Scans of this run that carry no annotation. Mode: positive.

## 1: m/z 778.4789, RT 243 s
133.0872 (25), 159.0781 (11), 177.1120 (12), 206.0812 (9), 212.1324 (8), 215.1286 (100), 235.1319 (10), 259.1541 (23), 293.1756 (9), 302.1768 (9), 303.1666 (12), 343.1642 (22), 344.1633 (9), 391.2311 (14), 762.4641 (9), 776.4167 (9), 776.4535 (9), 778.4864 (80)

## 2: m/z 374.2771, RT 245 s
119.0845 (5), 159.1187 (10), 173.1319 (8), 199.1476 (5), 202.1698 (5), 211.1483 (4), 213.1648 (6), 214.1660 (4), 227.1798 (5), 237.1659 (4), 261.1856 (5), 273.1880 (6), 337.2471 (5), 338.2550 (4), 355.2640 (100), 356.2657 (21), 357.2673 (6), 374.2805 (6)

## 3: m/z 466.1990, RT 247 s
121.0743 (15), 131.0826 (9), 133.0940 (10), 147.1186 (15), 172.0412 (9), 212.1066 (10), 215.1263 (35), 218.0941 (14), 225.1034 (11), 229.1698 (10), 264.1061 (9), 304.1205 (18), 371.2631 (12), 373.2687 (10), 449.7552 (12), 458.2632 (10), 464.2845 (19), 466.2005 (100)

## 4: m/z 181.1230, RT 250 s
109.0770 (5), 116.0609 (8), 120.0778 (9), 121.0900 (17), 123.0797 (7), 124.0739 (7), 125.0594 (6), 135.1177 (20), 140.0850 (6), 163.1099 (19), 164.1128 (6), 181.1212 (100)

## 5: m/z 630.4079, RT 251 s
89.0609 (11), 133.0863 (9), 146.0986 (7), 177.1157 (13), 180.1027 (13), 199.1337 (100), 200.1361 (23), 206.0808 (7), 221.1367 (7), 313.1494 (5), 325.1100 (8), 329.1485 (9), 343.1781 (6), 595.3658 (7), 627.2779 (6), 627.3353 (7), 627.3790 (6), 630.4029 (51)

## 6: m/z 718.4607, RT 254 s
144.0867 (7), 177.1160 (8), 180.0983 (7), 199.1339 (100), 200.1368 (11), 210.1076 (8), 229.1440 (8), 243.1604 (9), 306.1256 (9), 323.1582 (8), 331.0768 (9), 427.1785 (8), 591.3127 (17), 593.3251 (11), 683.4365 (8), 715.2252 (8), 716.4021 (8), 718.4545 (69)

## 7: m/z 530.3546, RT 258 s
89.0589 (6), 110.0682 (5), 133.0870 (6), 143.1070 (100), 144.1086 (9), 145.1139 (7), 156.0791 (8), 177.1123 (5), 179.0640 (5), 219.1397 (5), 265.1566 (6), 411.2234 (9), 455.2279 (5), 473.2873 (5), 513.3259 (17), 514.3290 (9), 528.2574 (7), 530.3596 (56)

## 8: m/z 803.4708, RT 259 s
133.0839 (19), 157.1050 (16), 180.1012 (100), 181.1069 (24), 199.1334 (33), 221.1228 (20), 303.1696 (59), 304.1745 (35), 305.1864 (20), 387.2177 (43), 388.2230 (41), 499.2936 (33), 500.2894 (18), 501.3046 (30), 511.2896 (67), 512.2926 (20), 513.3105 (53), 803.4695 (29)

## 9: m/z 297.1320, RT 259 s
95.0847 (12), 115.0066 (7), 129.0220 (6), 129.0885 (6), 147.1034 (7), 177.0900 (7), 181.1027 (6), 215.0726 (14), 235.1275 (10), 237.1063 (10), 245.0054 (7), 255.1876 (7), 267.0782 (7), 274.1984 (8), 279.2315 (11), 292.1189 (6), 295.1550 (14), 297.1283 (100)

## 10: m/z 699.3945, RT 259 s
162.0921 (9), 174.0953 (6), 181.1077 (9), 210.1138 (8), 254.1429 (8), 264.1219 (11), 280.1212 (22), 282.1341 (23), 293.1851 (6), 347.1949 (7), 348.1996 (6), 379.2263 (16), 389.2127 (6), 405.2112 (7), 407.2173 (100), 408.2259 (14), 409.2254 (7), 681.3721 (8)

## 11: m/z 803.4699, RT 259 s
148.1108 (11), 180.1025 (100), 181.1034 (14), 182.1066 (9), 209.1309 (36), 303.1690 (31), 304.1713 (10), 305.1852 (12), 374.2084 (32), 387.2138 (20), 388.2235 (31), 499.2928 (27), 501.3228 (9), 511.2956 (54), 512.2935 (24), 513.3021 (28), 514.2998 (19), 803.4686 (51)

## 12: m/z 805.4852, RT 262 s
148.1101 (12), 149.1162 (6), 180.1027 (100), 181.0990 (7), 209.1291 (26), 259.1444 (6), 303.1674 (7), 305.1861 (30), 343.2059 (13), 387.2174 (10), 388.2248 (35), 389.2222 (10), 501.3070 (37), 502.3033 (6), 513.3108 (93), 514.3091 (28), 595.3483 (8), 805.4786 (8)

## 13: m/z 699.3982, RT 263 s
132.0826 (4), 174.0922 (7), 192.1020 (6), 194.1147 (6), 210.1139 (5), 220.0937 (4), 264.1241 (21), 280.1164 (8), 282.1366 (13), 303.1728 (5), 335.1946 (6), 347.1994 (6), 379.2234 (4), 389.2089 (4), 407.2172 (100), 408.2202 (13), 595.3524 (6)

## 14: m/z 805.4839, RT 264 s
148.1113 (19), 180.1030 (100), 181.1051 (7), 209.1251 (17), 303.1718 (12), 305.1904 (20), 343.2015 (9), 388.2207 (34), 389.2289 (7), 495.2626 (5), 501.3114 (31), 502.3129 (5), 513.3098 (63), 514.3140 (21), 515.3115 (9), 595.3556 (7), 597.3646 (10), 805.4781 (28)

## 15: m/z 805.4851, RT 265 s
148.1131 (11), 180.1026 (100), 181.1051 (16), 192.1027 (4), 209.1288 (22), 305.1880 (20), 306.1902 (8), 343.2001 (4), 344.2028 (6), 388.2230 (40), 389.2226 (6), 501.3076 (25), 502.3090 (10), 513.3087 (64), 514.3106 (25), 515.3065 (6), 805.4896 (23)

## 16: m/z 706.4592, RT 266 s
133.0905 (16), 143.1065 (100), 144.1117 (14), 145.1179 (11), 177.1090 (9), 180.1045 (17), 187.1354 (20), 247.1554 (9), 413.2199 (10), 414.2218 (13), 418.2149 (9), 458.1923 (9), 589.0688 (10), 595.3486 (22), 703.3510 (15), 704.3827 (10), 704.4250 (9), 706.4678 (59)

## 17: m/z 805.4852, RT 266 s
96.0570 (6), 148.1113 (10), 180.1026 (60), 181.1041 (12), 209.1301 (15), 251.1530 (6), 301.1228 (6), 305.1850 (19), 306.1924 (7), 343.1983 (13), 388.2273 (38), 389.2272 (16), 501.3066 (27), 513.3053 (100), 514.3054 (24), 515.3144 (8), 598.3629 (6), 805.4793 (23)

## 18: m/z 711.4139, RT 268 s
135.1154 (9), 143.1068 (18), 163.0646 (7), 180.1058 (23), 220.0959 (10), 231.1065 (10), 233.0703 (9), 244.1439 (10), 295.1258 (9), 339.1864 (7), 387.2485 (7), 395.2386 (7), 409.1198 (9), 561.3441 (7), 593.3846 (7), 595.3517 (10), 709.3666 (8), 711.4109 (100)

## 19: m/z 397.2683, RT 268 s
121.1027 (19), 129.0690 (15), 130.0829 (15), 143.1056 (17), 155.1126 (15), 161.0974 (25), 165.1320 (15), 175.0721 (20), 187.1549 (17), 245.1918 (24), 273.1793 (15), 337.0049 (19), 357.2838 (19), 377.2821 (17), 395.1830 (29), 395.2356 (25), 395.2847 (57), 397.2670 (100)

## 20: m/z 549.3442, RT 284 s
108.9713 (5), 134.0972 (25), 145.1066 (5), 159.0831 (5), 180.1022 (100), 181.1029 (14), 182.1051 (5), 255.1543 (7), 257.1657 (59), 258.1622 (8), 299.1728 (8), 305.1856 (24), 306.1888 (7), 311.1524 (5), 349.2878 (6), 365.1150 (5), 547.3290 (8), 549.3428 (26)

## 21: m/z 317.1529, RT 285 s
110.0849 (8), 124.0754 (16), 126.0934 (6), 160.0417 (14), 175.1960 (6), 178.0525 (6), 180.1023 (100), 181.1061 (13), 182.1105 (6), 204.0286 (17), 206.0517 (22), 207.0510 (10), 222.0411 (17), 240.0576 (12), 242.0669 (16), 258.0660 (14), 303.1697 (28), 317.1549 (10)

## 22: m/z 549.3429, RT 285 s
122.0979 (5), 124.0771 (10), 133.0857 (5), 134.0949 (13), 180.1024 (100), 181.1035 (8), 215.1271 (7), 226.1427 (7), 245.1648 (5), 255.1479 (6), 257.1646 (51), 258.1722 (14), 303.1650 (5), 304.1742 (5), 305.1875 (22), 533.2604 (5), 547.3593 (7), 549.3419 (20)

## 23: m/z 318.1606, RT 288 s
120.0810 (4), 121.0883 (10), 124.0760 (4), 138.0920 (8), 180.1019 (100), 181.1043 (16), 204.0316 (9), 206.0497 (22), 222.0422 (6), 224.0618 (22), 240.0556 (5), 242.0744 (13), 243.0740 (5), 303.1671 (4), 318.1619 (5)

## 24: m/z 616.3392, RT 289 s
148.0734 (14), 180.1024 (83), 181.1045 (12), 202.0842 (71), 203.0878 (6), 206.0492 (6), 305.1859 (19), 313.1523 (21), 315.1678 (100), 316.1718 (13), 325.1527 (8), 327.1675 (28), 328.1714 (6), 331.1335 (8), 349.1470 (15), 367.1553 (10), 456.2164 (7), 510.2284 (9)

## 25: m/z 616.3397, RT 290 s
148.0732 (15), 180.1020 (77), 181.1048 (8), 202.0839 (69), 203.0851 (7), 206.0493 (5), 303.1694 (6), 305.1867 (19), 313.1529 (14), 315.1681 (100), 316.1706 (14), 325.1534 (9), 327.1672 (30), 328.1715 (5), 331.1330 (8), 349.1434 (18), 367.1555 (9), 510.2305 (7)

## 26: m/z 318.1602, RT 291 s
121.0872 (5), 137.0622 (6), 171.1436 (10), 180.1016 (100), 181.1051 (12), 204.0347 (4), 206.0494 (29), 222.0444 (5), 224.0584 (18), 242.0712 (11)

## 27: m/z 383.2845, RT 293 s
171.1381 (100), 172.1426 (11), 365.2525 (10)

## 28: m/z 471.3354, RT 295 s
89.0607 (4), 171.1382 (100), 172.1421 (10), 453.3044 (17), 454.3094 (4), 469.2051 (4)

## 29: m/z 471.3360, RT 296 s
171.1383 (100), 172.1414 (12), 453.3052 (17), 454.3091 (4)

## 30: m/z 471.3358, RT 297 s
171.1386 (100), 172.1419 (12), 453.3063 (18), 454.3094 (5), 471.3315 (4)

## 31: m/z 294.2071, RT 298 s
123.0441 (93), 124.0509 (7), 172.1691 (100), 173.1717 (11), 294.2061 (11)

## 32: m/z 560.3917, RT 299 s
89.0600 (5), 133.0865 (5), 171.1384 (100), 172.1419 (10), 541.3579 (20), 542.3612 (7), 558.3855 (41)

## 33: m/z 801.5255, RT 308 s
309.2577 (7), 355.2634 (5), 373.2722 (9), 391.2829 (16), 392.2904 (5), 408.3149 (6), 411.2524 (34), 412.2545 (14), 413.2657 (100), 414.2701 (21), 801.5309 (5)

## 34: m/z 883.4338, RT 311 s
180.1030 (65), 238.1117 (16), 253.1337 (86), 254.1410 (36), 299.1369 (21), 301.1571 (23), 303.1735 (22), 343.1750 (12), 345.1437 (77), 346.1436 (12), 415.2111 (11), 437.2006 (12), 454.2335 (12), 461.2160 (12), 585.2730 (100), 586.2694 (44), 593.3417 (26), 760.4086 (13)

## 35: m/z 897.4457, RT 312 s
237.1020 (5), 238.1113 (9), 239.1162 (8), 253.1355 (100), 254.1385 (23), 303.1667 (5), 345.1461 (29), 346.1434 (11), 437.1969 (5), 585.2706 (61), 586.2734 (20), 587.2781 (5)

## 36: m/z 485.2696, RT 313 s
162.1131 (100), 163.1158 (18), 185.1330 (4), 299.2593 (16), 337.2019 (6), 426.1967 (8), 483.2380 (10), 483.2873 (5), 485.2643 (31)

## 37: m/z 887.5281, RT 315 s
162.0884 (11), 180.1016 (100), 181.1045 (27), 289.1565 (15), 291.1660 (12), 300.1472 (10), 302.1529 (11), 303.1693 (34), 305.1854 (46), 345.1828 (14), 437.2083 (11), 468.2518 (21), 470.2635 (19), 583.3508 (33), 593.3318 (17), 595.3157 (18), 595.3543 (24), 596.3347 (12)

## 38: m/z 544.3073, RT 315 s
103.0401 (6), 118.0920 (7), 151.0758 (6), 162.1127 (100), 163.1135 (8), 173.1304 (8), 210.1207 (6), 213.1660 (11), 245.1529 (8), 280.1713 (7), 333.2542 (7), 365.0823 (6), 383.2024 (6), 427.2410 (6), 461.3176 (6), 485.2275 (8), 541.2560 (10), 544.3059 (41)

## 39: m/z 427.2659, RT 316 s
254.2461 (11), 285.2427 (100), 286.2457 (20), 365.2051 (5), 408.2498 (14), 427.2652 (10)

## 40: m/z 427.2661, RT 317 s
147.1155 (5), 168.0787 (5), 211.2092 (4), 216.0598 (5), 254.2476 (19), 255.2518 (8), 285.2429 (100), 286.2439 (21), 365.2090 (7), 408.2487 (13), 409.2563 (5), 411.3036 (6), 425.2357 (8), 425.2728 (5), 427.2667 (13)

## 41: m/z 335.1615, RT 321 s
105.0723 (8), 117.0711 (9), 124.1247 (9), 133.0914 (5), 145.1045 (6), 149.0961 (7), 150.0565 (7), 175.1484 (6), 190.0945 (5), 196.1433 (8), 232.1064 (7), 242.0940 (7), 283.2119 (6), 317.2924 (6), 320.2589 (6), 327.1300 (9), 333.1742 (7), 335.1579 (100)

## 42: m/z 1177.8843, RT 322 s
339.2690 (6), 357.2794 (100), 358.2829 (26), 375.2902 (13), 785.5927 (33), 786.5959 (17), 787.6003 (5)

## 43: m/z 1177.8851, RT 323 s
339.2690 (6), 357.2796 (100), 358.2828 (26), 375.2895 (14), 785.5931 (38), 786.5963 (21), 787.6002 (5)

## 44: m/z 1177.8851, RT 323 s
339.2685 (6), 357.2795 (100), 358.2827 (27), 375.2896 (14), 785.5929 (38), 786.5972 (20), 787.6021 (5)

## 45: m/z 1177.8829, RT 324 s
339.2691 (6), 357.2795 (100), 358.2828 (28), 375.2897 (14), 785.5937 (38), 786.5977 (20), 787.6008 (5)

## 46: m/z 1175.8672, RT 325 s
339.2688 (5), 357.2794 (100), 358.2827 (27), 375.2899 (14), 785.5931 (44), 786.5958 (19), 787.6028 (4)

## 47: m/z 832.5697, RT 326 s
268.2638 (5), 299.2571 (54), 300.2607 (10), 357.2806 (17), 358.2826 (8), 383.3333 (7), 384.3329 (4), 422.2664 (9), 440.2773 (100), 441.2801 (24)

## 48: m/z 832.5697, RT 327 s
299.2589 (46), 300.2609 (10), 383.3300 (7), 422.2657 (6), 440.2767 (100), 441.2813 (25), 442.2834 (6)

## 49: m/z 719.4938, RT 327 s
149.1332 (5), 155.0841 (6), 175.1509 (5), 195.1382 (5), 203.1789 (5), 225.1637 (12), 243.2083 (6), 247.1667 (9), 285.1847 (7), 339.2622 (9), 340.2634 (5), 355.2635 (5), 357.2793 (100), 358.2833 (30), 373.2742 (9), 375.2875 (14), 410.3264 (5), 645.3022 (6)

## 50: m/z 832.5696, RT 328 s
268.2595 (5), 299.2587 (43), 300.2660 (8), 357.2774 (9), 379.2260 (5), 383.3293 (5), 422.2683 (13), 423.2716 (4), 440.2766 (100), 441.2813 (22)

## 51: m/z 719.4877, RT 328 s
133.0957 (5), 159.1179 (4), 195.1376 (5), 225.1689 (4), 261.1819 (5), 337.2504 (5), 355.2649 (12), 357.2779 (100), 358.2873 (22), 373.2774 (4), 375.2918 (7), 410.3211 (8), 645.3132 (8)

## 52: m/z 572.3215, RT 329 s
122.0632 (30), 140.0699 (33), 145.1031 (14), 158.0826 (42), 176.0885 (21), 234.0759 (16), 294.0746 (15), 299.2597 (100), 300.2697 (18), 313.2701 (13), 447.2110 (13), 500.2865 (22), 518.2887 (87), 519.2993 (37), 554.3073 (12), 569.2869 (19), 569.3367 (30), 572.3196 (85)

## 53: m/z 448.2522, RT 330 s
93.0671 (7), 131.0833 (7), 132.0133 (12), 187.1487 (5), 192.0297 (7), 240.9817 (9), 283.1986 (5), 312.1296 (5), 325.0957 (5), 330.1780 (5), 361.2245 (5), 365.1433 (10), 401.1725 (8), 402.2499 (15), 415.2974 (5), 420.1772 (8), 446.3006 (7), 448.2532 (100)

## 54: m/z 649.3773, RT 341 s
152.0586 (3), 155.0129 (4), 227.1797 (2), 227.1994 (2), 281.0502 (2), 287.2001 (3), 327.2121 (3), 345.2057 (3), 345.2375 (2), 451.2704 (2), 495.3096 (2), 587.3042 (3), 591.3693 (4), 631.3062 (3), 646.4121 (2), 646.4310 (3), 647.4210 (4), 649.3782 (100)

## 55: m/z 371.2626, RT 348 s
81.0712 (10), 109.0620 (6), 109.0953 (6), 121.0991 (6), 121.1645 (6), 147.1209 (7), 149.0920 (7), 149.1301 (7), 164.9706 (7), 235.1614 (12), 242.2814 (6), 246.1206 (5), 270.9730 (5), 276.2792 (6), 295.2012 (7), 354.2499 (6), 369.3247 (12), 371.2587 (100)

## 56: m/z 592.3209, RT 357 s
180.1022 (33), 271.1457 (6), 299.1397 (100), 300.1420 (18), 301.1486 (5), 305.1859 (9)

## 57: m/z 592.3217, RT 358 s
180.1023 (40), 271.1449 (5), 299.1396 (100), 300.1419 (18), 301.1515 (10), 305.1866 (15)

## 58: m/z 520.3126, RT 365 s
119.0884 (8), 133.1000 (14), 147.1183 (30), 148.1179 (7), 184.0727 (34), 203.1791 (100), 204.1841 (36), 323.2253 (7), 383.2381 (14), 403.2462 (14), 443.2645 (36), 444.2682 (14), 454.1761 (7), 504.3413 (8), 505.3489 (8), 517.2928 (11), 517.3901 (11), 518.2943 (11)

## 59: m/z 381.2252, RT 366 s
80.9538 (5), 84.0793 (4), 141.1588 (4), 147.1129 (4), 149.0973 (5), 166.1384 (3), 171.0104 (6), 174.0167 (4), 201.1391 (5), 209.0769 (4), 241.0587 (5), 321.2030 (28), 322.2087 (4), 341.2158 (7), 365.1974 (5), 379.2019 (11), 379.3234 (7), 381.2272 (100)

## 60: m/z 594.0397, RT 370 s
85.1018 (4), 89.0603 (10), 133.0859 (14), 177.1122 (10), 180.1020 (33), 181.1054 (6), 221.1381 (4), 273.1607 (6), 301.1545 (100), 302.1577 (19), 303.1686 (8), 305.1859 (10), 592.3791 (4), 594.0335 (4)

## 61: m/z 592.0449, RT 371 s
85.1014 (5), 89.0600 (18), 121.0646 (5), 133.0857 (16), 177.1133 (8), 180.1018 (31), 199.1231 (4), 247.2037 (5), 273.1588 (8), 291.2308 (5), 299.1392 (4), 301.1550 (100), 302.1582 (19), 303.1696 (14), 305.1850 (6), 466.2324 (5), 592.0447 (5)

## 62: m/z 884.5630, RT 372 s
89.0605 (1), 133.0852 (2), 227.2011 (9), 228.2045 (5), 282.2849 (1), 683.3814 (2), 880.6087 (4), 881.4177 (2), 881.5287 (5), 881.6068 (2), 882.0298 (6), 882.5354 (3), 883.0267 (2), 884.5638 (100)

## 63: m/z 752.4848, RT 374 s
89.0601 (1), 133.0851 (1), 227.2010 (4), 228.2044 (3), 359.2946 (14), 360.2995 (4), 551.3041 (3), 748.5338 (2), 749.4514 (5), 749.9529 (5), 750.4504 (3), 752.4857 (100)

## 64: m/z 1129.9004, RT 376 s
149.1330 (5), 195.1389 (4), 249.1861 (4), 323.2740 (6), 341.2848 (13), 359.2952 (100), 360.2989 (26), 735.5943 (6), 753.6038 (26), 754.6057 (13)

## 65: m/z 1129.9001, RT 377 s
163.1485 (4), 195.1393 (5), 209.1538 (5), 323.2743 (5), 341.2835 (12), 359.2951 (100), 360.2985 (25), 735.5931 (5), 753.6024 (26), 754.6079 (14), 755.6072 (4)

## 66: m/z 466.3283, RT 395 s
155.0109 (10), 165.0926 (46), 205.1955 (36), 206.1961 (13), 294.3162 (74), 312.3297 (13), 326.2403 (8), 347.2167 (12), 392.2975 (11), 407.2390 (11), 407.2674 (8), 429.3506 (7), 431.3135 (9), 447.3475 (14), 463.2997 (25), 464.2742 (10), 464.3044 (17), 466.3270 (100)

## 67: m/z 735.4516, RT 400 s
89.0597 (3), 171.1182 (2), 184.0729 (7), 227.2006 (13), 228.2013 (6), 229.2062 (3), 384.7368 (2), 415.2815 (2), 557.3096 (4), 569.3320 (2), 617.3265 (5), 677.3480 (5), 731.4592 (3), 731.5118 (3), 732.4324 (4), 732.4762 (4), 733.4563 (5), 735.4490 (100)

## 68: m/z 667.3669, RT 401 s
89.0599 (7), 133.0859 (10), 227.2010 (53), 228.2054 (7), 255.2343 (7), 307.2662 (6), 325.2758 (10), 427.2848 (7), 487.3003 (15), 488.3045 (7), 547.3275 (7), 548.3224 (6), 605.3625 (11), 607.3518 (16), 608.3525 (10), 664.4240 (7), 665.3882 (27), 667.3661 (100)

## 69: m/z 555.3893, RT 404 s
133.0871 (4), 159.1022 (4), 177.1117 (5), 227.2016 (100), 228.2063 (19), 231.2068 (5), 255.2321 (19), 256.2321 (6), 493.2715 (6), 552.8729 (7), 553.2978 (25), 553.3455 (7)

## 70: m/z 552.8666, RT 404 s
89.0598 (5), 133.0898 (4), 177.1123 (7), 227.2008 (100), 228.2081 (13), 255.2329 (29), 256.2364 (7), 493.2717 (6), 551.2607 (11), 551.3185 (8), 552.8688 (6)

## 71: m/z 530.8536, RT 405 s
89.0600 (17), 133.0874 (18), 134.0861 (6), 177.1107 (14), 255.1990 (8), 255.2322 (100), 256.2348 (16), 275.1111 (6), 303.1052 (7), 333.1916 (5), 417.2390 (7), 457.2834 (8), 458.2850 (6), 464.3041 (5), 522.8501 (5), 529.2978 (54), 529.3369 (23), 530.8555 (9)

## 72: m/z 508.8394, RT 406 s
87.0446 (5), 89.0610 (22), 109.0987 (7), 123.1181 (6), 133.0862 (23), 177.1042 (5), 210.1191 (13), 221.1389 (8), 227.2002 (87), 228.2019 (5), 255.2304 (100), 256.2350 (25), 333.1834 (6), 427.2168 (5), 473.3668 (6), 506.3100 (5), 507.2972 (25), 508.8399 (9)

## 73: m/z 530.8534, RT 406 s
89.0595 (15), 123.1174 (5), 133.0858 (16), 134.0890 (5), 145.1047 (5), 177.1147 (8), 188.1063 (13), 210.1163 (5), 255.2325 (100), 256.2379 (16), 303.1084 (5), 315.2212 (5), 457.2794 (11), 458.3071 (9), 471.2886 (5), 522.3432 (8), 529.2986 (73), 530.8535 (9)

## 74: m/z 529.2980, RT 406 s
89.0597 (11), 133.0853 (9), 177.1133 (5), 223.1700 (4), 232.1319 (11), 255.2315 (100), 256.2321 (13), 333.1797 (6), 342.1971 (4), 373.2089 (6), 457.2834 (12), 458.2902 (5), 509.4067 (4), 526.3335 (4), 529.2971 (90)

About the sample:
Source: Homo sapiens
Acquired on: maXis
Study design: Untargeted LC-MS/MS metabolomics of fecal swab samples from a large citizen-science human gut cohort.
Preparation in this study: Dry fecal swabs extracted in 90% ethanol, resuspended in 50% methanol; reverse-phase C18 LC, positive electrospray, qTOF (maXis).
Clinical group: unhealthy (not otherwise specified)
Material: feces
Extract: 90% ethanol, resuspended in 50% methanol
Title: AmericanGut3K dataset
MassIVE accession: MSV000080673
